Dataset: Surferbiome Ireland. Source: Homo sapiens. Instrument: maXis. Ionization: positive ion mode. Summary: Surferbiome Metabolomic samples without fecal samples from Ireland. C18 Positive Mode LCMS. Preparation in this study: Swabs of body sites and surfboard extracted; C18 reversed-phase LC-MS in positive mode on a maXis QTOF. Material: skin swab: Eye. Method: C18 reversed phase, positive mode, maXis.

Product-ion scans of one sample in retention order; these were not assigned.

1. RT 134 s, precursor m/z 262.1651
91.8795: 28
105.0372: 34
105.0546: 28
109.1006: 29
113.0960: 30
121.0662: 70
123.0824: 41
125.0560: 35
138.0563: 29
143.0761: 31
148.0838: 28
149.0947: 32
151.0780: 45
153.0843: 38
161.0961: 49
163.1142: 34
169.0866: 76
175.0927: 33
179.1083: 43
187.1401: 30
191.1107: 37
209.1142: 54
227.1267: 66
229.0881: 28
243.1219: 87
245.1396: 95
246.1514: 30
262.1616: 100

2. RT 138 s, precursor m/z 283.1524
109.0672: 13
112.0792: 12
114.0630: 13
119.0817: 17
123.0778: 14
125.0670: 14
127.0391: 12
131.0880: 15
149.1329: 15
153.0669: 13
155.1050: 14
167.1040: 13
170.1123: 13
171.1172: 13
211.1411: 14
225.1056: 12
236.1010: 25
238.1795: 16
239.1265: 12
241.0164: 13
247.1030: 14
247.2061: 14
259.0620: 15
265.1486: 22
266.1450: 23
268.1306: 12
272.0639: 14
283.1509: 100

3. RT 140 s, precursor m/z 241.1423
96.0841: 12
97.0647: 14
101.0571: 12
105.0342: 12
111.0777: 12
113.9622: 11
123.0778: 22
124.0744: 13
125.0639: 12
127.0973: 12
137.0537: 12
137.0932: 11
142.0435: 12
151.1204: 13
153.0915: 21
163.1099: 24
164.0767: 12
165.1297: 15
167.1053: 20
167.1310: 12
181.0839: 14
189.0920: 12
205.0871: 13
206.0881: 15
207.1315: 20
223.1332: 20
233.0747: 13
241.1396: 100

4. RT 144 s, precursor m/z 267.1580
85.0654: 24
95.0852: 25
100.1201: 24
101.0563: 23
107.0588: 24
109.0634: 23
124.0807: 25
125.0574: 22
131.0836: 24
143.0665: 21
148.0717: 23
161.0986: 23
185.1413: 26
189.1339: 21
191.0721: 23
191.1030: 21
203.1452: 23
206.1139: 25
207.1358: 21
215.1024: 22
230.0982: 26
231.1396: 41
233.1599: 40
237.0704: 23
251.0875: 35
251.1285: 22
251.1562: 25
267.1551: 100

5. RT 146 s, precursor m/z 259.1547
95.0814: 48
97.0660: 32
101.0569: 39
123.0791: 33
131.0860: 37
132.0916: 39
133.0980: 38
139.0757: 47
140.0817: 33
144.0574: 34
146.0428: 41
151.0842: 33
153.0966: 32
163.0737: 34
165.0896: 39
177.1249: 40
204.2433: 32
205.1204: 74
207.1012: 43
214.1502: 33
223.0929: 78
225.1133: 71
226.0995: 40
241.1059: 37
241.1433: 100
243.0733: 35
243.1242: 84
259.1573: 68

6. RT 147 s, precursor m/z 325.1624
95.0891: 16
97.0296: 16
138.1311: 16
139.0813: 15
153.0892: 16
173.0797: 16
173.1334: 16
177.0895: 16
179.0977: 15
194.0805: 16
216.1563: 17
222.0771: 16
228.0555: 22
237.1042: 17
250.7413: 17
261.0668: 28
265.1415: 23
272.0774: 16
272.1364: 16
280.1599: 20
289.1748: 16
305.0999: 16
307.1468: 17
309.1910: 15
311.1608: 15
323.1487: 24
323.1934: 21
325.1636: 100

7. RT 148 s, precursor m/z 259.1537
97.0660: 38
99.0439: 65
115.0792: 37
129.0525: 35
129.0931: 36
133.0607: 36
141.0908: 79
151.0748: 46
155.0682: 33
169.0823: 33
177.1250: 62
178.1324: 36
179.1093: 43
181.0878: 33
184.0719: 35
186.1246: 36
187.0985: 37
205.0823: 34
205.1246: 84
207.1371: 53
211.1299: 37
214.1241: 36
223.0927: 59
223.1349: 61
225.1140: 66
241.1481: 100
242.1415: 62
243.1232: 72

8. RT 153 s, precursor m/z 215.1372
83.0517: 14
95.0485: 14
95.0840: 27
97.1041: 16
111.0381: 12
115.0771: 14
119.0884: 16
125.1002: 12
126.1246: 13
151.1123: 12
154.1234: 22
155.1048: 28
158.0779: 15
161.0988: 16
163.1134: 12
166.0537: 17
168.1015: 12
169.0694: 14
172.1331: 24
179.1045: 19
181.0865: 17
194.0861: 15
197.1182: 16
197.1393: 13
199.1338: 13
200.0521: 12
205.0880: 13
215.1392: 100

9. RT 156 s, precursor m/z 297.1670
89.0623: 5
98.9797: 6
99.0806: 5
109.1234: 6
115.0386: 6
121.0955: 8
126.0902: 8
128.0737: 5
129.0908: 6
137.1376: 6
143.1070: 7
165.0893: 7
167.0643: 5
168.0730: 7
175.1141: 8
181.1198: 5
203.0706: 16
205.0917: 8
209.1207: 9
212.1332: 6
245.1155: 7
245.1479: 6
245.9547: 6
278.1717: 6
281.1393: 6
281.1828: 8
295.1366: 7
297.1677: 100

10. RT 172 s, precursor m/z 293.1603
109.1005: 47
110.1088: 29
111.0820: 29
123.0801: 36
124.0901: 29
127.0415: 28
153.0908: 42
155.1050: 41
165.0638: 40
166.1315: 28
173.1169: 100
177.0922: 29
193.1539: 31
198.1111: 32
201.1163: 49
209.1156: 50
217.1603: 31
229.1409: 46
239.1287: 52
239.1639: 68
257.1533: 30
257.1703: 35
259.1530: 35
261.1559: 33
275.1440: 75
275.1760: 47
277.1775: 37
280.0900: 29

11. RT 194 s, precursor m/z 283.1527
79.9772: 10
97.0744: 10
99.0423: 15
105.0728: 10
107.0505: 9
143.0710: 9
145.1022: 13
166.0891: 9
175.1160: 10
177.1287: 9
179.0680: 16
183.0991: 20
185.1193: 12
187.1098: 11
196.1348: 9
199.0715: 10
205.1871: 9
207.1012: 13
216.0915: 10
223.1348: 9
229.1219: 11
229.1581: 13
237.1833: 13
249.1479: 9
253.0818: 11
267.1556: 21
279.0516: 16
283.1516: 100

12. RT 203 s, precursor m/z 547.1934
123.0824: 4
143.1236: 4
181.0517: 7
201.1189: 3
205.0850: 3
209.1156: 4
233.0789: 28
234.0810: 4
261.1140: 3
296.2040: 3
302.1694: 3
317.1837: 4
323.1870: 3
335.1822: 3
337.1058: 100
337.1461: 8
337.1582: 4
337.1974: 6
338.1090: 11
339.1165: 5
377.1570: 3
379.2600: 3
390.1572: 3
457.2668: 4
470.2371: 4
495.3229: 4
509.2662: 3
526.2957: 3

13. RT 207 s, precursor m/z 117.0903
75.0417: 6
87.0429: 7
89.0598: 13
90.0612: 4
95.0716: 7
98.1173: 6
99.0785: 6
99.0964: 6
112.0435: 5
117.0907: 100

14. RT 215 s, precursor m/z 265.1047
83.0534: 11
85.0710: 11
90.0537: 9
91.0582: 9
101.0572: 11
109.1047: 9
119.0862: 10
121.0968: 9
130.8243: 10
133.1017: 16
137.0701: 11
139.0742: 18
141.0914: 10
149.0961: 9
153.0908: 11
155.1052: 12
184.1878: 11
189.0966: 13
201.1472: 10
210.1547: 9
247.1345: 25
247.1665: 12
248.1691: 20
248.1950: 10
249.1216: 9
249.1451: 11
259.0816: 9
265.1071: 100

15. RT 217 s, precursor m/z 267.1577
89.0604: 9
95.0503: 14
99.0444: 9
109.0680: 9
121.0596: 9
127.1154: 10
134.0981: 9
137.0959: 9
148.1225: 9
155.1063: 18
159.0694: 10
165.0904: 12
173.0914: 9
179.1428: 9
189.1230: 17
191.1054: 15
201.2261: 12
203.1451: 16
204.1807: 13
206.1262: 9
207.0711: 10
209.1115: 21
213.1652: 9
221.1547: 9
249.1470: 10
249.1848: 17
250.1510: 10
267.1566: 100

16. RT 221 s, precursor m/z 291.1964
91.0545: 43
95.0485: 41
95.0868: 79
105.0731: 41
109.0654: 64
123.0759: 50
133.0461: 46
146.0686: 43
154.0550: 42
158.0979: 46
160.1188: 45
165.0562: 43
167.0686: 42
170.0479: 42
171.1201: 42
174.1367: 44
194.1526: 52
196.1509: 53
207.0970: 42
211.2137: 54
215.1435: 50
245.1357: 49
246.1451: 50
254.1544: 79
263.1644: 42
273.1566: 44
273.1846: 100
275.1213: 52

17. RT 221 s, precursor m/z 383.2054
80.0254: 19
111.0423: 18
123.0407: 51
123.0787: 39
149.0960: 18
175.1138: 18
183.1033: 39
215.1453: 23
239.1350: 21
262.2163: 24
266.1006: 18
286.1945: 23
290.1798: 21
290.2139: 29
295.1959: 19
303.1632: 21
317.1116: 19
331.2191: 26
345.1811: 23
351.2171: 51
365.1987: 29
366.1987: 25
367.2019: 26
372.7271: 18
381.0588: 18
381.1889: 23
381.2293: 52
383.2041: 100

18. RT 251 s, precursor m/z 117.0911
116.0680: 68
116.1092: 100
117.0686: 45
117.0966: 77

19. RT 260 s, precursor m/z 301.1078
97.1001: 63
109.0300: 49
109.0996: 51
115.0770: 67
122.1030: 50
157.0871: 49
163.0743: 87
176.1201: 48
178.0776: 62
181.0664: 61
183.0484: 56
185.1198: 51
225.1519: 50
226.0699: 60
229.0864: 48
237.0539: 97
240.0795: 51
241.0824: 92
242.0950: 49
243.0703: 52
259.0934: 53
260.1610: 48
263.1646: 52
267.1554: 63
283.1706: 58
283.1992: 48
299.1296: 72
301.1082: 100

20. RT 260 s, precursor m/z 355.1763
81.0690: 32
99.0411: 44
99.0807: 32
107.0857: 32
109.0653: 33
117.0709: 50
118.0840: 57
147.0817: 67
151.1133: 47
165.0894: 38
167.0696: 38
174.1025: 32
175.0296: 31
175.1154: 63
176.1227: 32
181.1225: 32
195.1037: 48
231.2124: 32
235.1317: 100
236.1347: 47
282.2032: 32
321.1707: 59
321.2453: 40
335.1881: 40
337.2014: 54
353.1588: 51
353.2278: 93
353.2771: 40

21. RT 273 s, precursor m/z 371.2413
97.0667: 39
109.0993: 68
113.0621: 44
123.0404: 38
127.1108: 42
133.1057: 57
135.1151: 43
161.0935: 39
167.1073: 40
169.1189: 76
181.1196: 48
183.1364: 37
199.1300: 63
206.0539: 41
211.1314: 39
223.1409: 45
225.1456: 61
227.1248: 53
229.1434: 64
279.2388: 42
316.2126: 40
317.2421: 49
335.2157: 46
351.2521: 50
353.2281: 49
369.1959: 68
369.2235: 73
371.2464: 100

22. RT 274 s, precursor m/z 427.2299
111.0860: 15
113.0937: 16
123.1042: 16
149.0959: 29
161.0706: 16
161.0944: 14
163.1104: 17
165.0916: 21
183.0991: 43
193.0841: 17
193.1195: 21
220.1488: 16
227.1072: 16
239.1330: 24
241.1402: 23
262.1136: 14
263.1186: 17
275.1260: 38
288.1948: 16
375.2261: 22
377.2678: 15
391.2480: 21
393.2330: 22
393.2642: 50
395.2753: 25
411.2402: 40
425.2403: 16
427.2336: 100

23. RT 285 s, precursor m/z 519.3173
95.0494: 28
97.1011: 25
125.0930: 21
165.1285: 20
171.1000: 19
184.0779: 22
209.1195: 20
217.1168: 23
217.1402: 22
227.1266: 21
241.1421: 23
245.1407: 31
275.2012: 21
311.2262: 22
331.2112: 28
345.2235: 27
359.2029: 48
359.2441: 29
363.2209: 20
373.2202: 31
481.2424: 23
483.2615: 24
483.2956: 29
485.2828: 22
501.3095: 36
502.3066: 23
517.3076: 38
519.3216: 100

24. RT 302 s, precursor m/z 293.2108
95.0859: 58
97.0629: 34
99.0846: 35
108.0760: 34
109.1025: 34
119.1085: 39
135.1164: 61
145.1064: 51
146.0938: 35
147.1158: 58
149.1314: 51
151.1126: 38
153.1283: 44
155.1049: 36
191.1393: 36
192.1051: 33
194.1133: 34
219.1677: 31
229.0768: 36
230.1995: 43
247.2044: 33
257.1570: 58
259.2047: 34
274.1810: 68
274.2405: 37
275.2010: 100
276.2010: 88
291.1584: 31

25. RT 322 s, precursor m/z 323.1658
93.0664: 40
95.9107: 30
107.0492: 29
108.0502: 32
136.1754: 38
154.0546: 29
155.0282: 36
161.1035: 40
171.0807: 49
176.0826: 40
177.0876: 34
193.1232: 35
196.0764: 33
196.1014: 34
197.1132: 35
202.0945: 37
203.1053: 44
213.0887: 41
223.1348: 32
227.0776: 33
259.1716: 100
278.2164: 32
287.1803: 30
293.1666: 41
307.1932: 46
321.1429: 32
321.2053: 76
323.1678: 98

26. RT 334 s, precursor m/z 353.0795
89.0718: 21
95.0814: 25
99.0412: 22
117.0903: 24
123.0803: 21
138.0868: 20
145.0709: 23
149.0629: 20
153.0942: 21
162.0438: 27
177.1320: 24
179.1244: 30
191.1837: 23
195.1344: 50
241.0632: 21
243.0890: 22
243.2068: 23
257.1847: 20
259.1778: 25
261.9694: 23
300.1999: 25
319.2291: 27
334.1850: 50
334.2867: 23
335.2178: 22
342.2457: 21
351.2108: 31
353.0834: 100

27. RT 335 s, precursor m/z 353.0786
97.0990: 39
107.0835: 50
109.0590: 36
123.1132: 39
133.1010: 36
149.0578: 38
154.0844: 45
157.1008: 36
161.1264: 36
173.1516: 42
175.0690: 34
192.1219: 46
199.0719: 36
226.1233: 49
233.1629: 37
236.0737: 35
236.1776: 34
247.2313: 39
263.2351: 45
278.8969: 37
301.2027: 35
315.0615: 42
333.2079: 38
334.2001: 36
337.2394: 60
351.2120: 100
351.2473: 36
353.0744: 80

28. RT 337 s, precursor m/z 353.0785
75.9216: 38
87.0477: 35
95.0599: 39
111.0819: 41
111.1196: 38
119.0860: 35
161.1313: 35
163.1512: 58
165.0916: 45
186.1107: 41
187.1535: 33
195.0590: 40
206.8135: 38
219.1590: 34
243.2023: 41
244.2117: 52
248.1759: 35
253.1768: 44
261.2251: 80
291.2299: 44
293.1837: 45
333.2458: 33
335.2196: 48
337.2703: 34
350.4092: 34
351.1795: 44
351.2191: 100
353.0742: 70

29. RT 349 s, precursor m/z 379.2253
103.1079: 3
109.0965: 3
135.0820: 3
135.1176: 3
150.0611: 4
163.1144: 4
167.0979: 4
175.0155: 100
176.0172: 11
193.0246: 34
193.0518: 7
200.1196: 4
217.1629: 3
248.8250: 3
249.0889: 32
267.0970: 4
294.1653: 4
305.1515: 15
306.1589: 6
323.1629: 12
324.1644: 4
331.3095: 4
337.1013: 4
361.2008: 3
361.2766: 3
362.1951: 4
377.2428: 3
379.2240: 58

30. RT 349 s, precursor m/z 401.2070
88.1175: 6
105.0337: 9
105.0669: 10
111.0874: 6
125.0931: 6
131.0860: 5
132.1018: 5
149.0612: 6
171.1175: 5
181.0878: 6
190.1051: 5
193.0683: 6
197.0969: 5
236.0495: 5
259.1521: 7
262.1142: 5
270.9278: 6
285.1126: 5
297.0978: 6
298.2399: 5
335.2396: 7
345.1454: 9
352.1572: 6
369.2630: 6
398.7322: 7
399.2461: 12
399.3059: 13
401.2054: 100
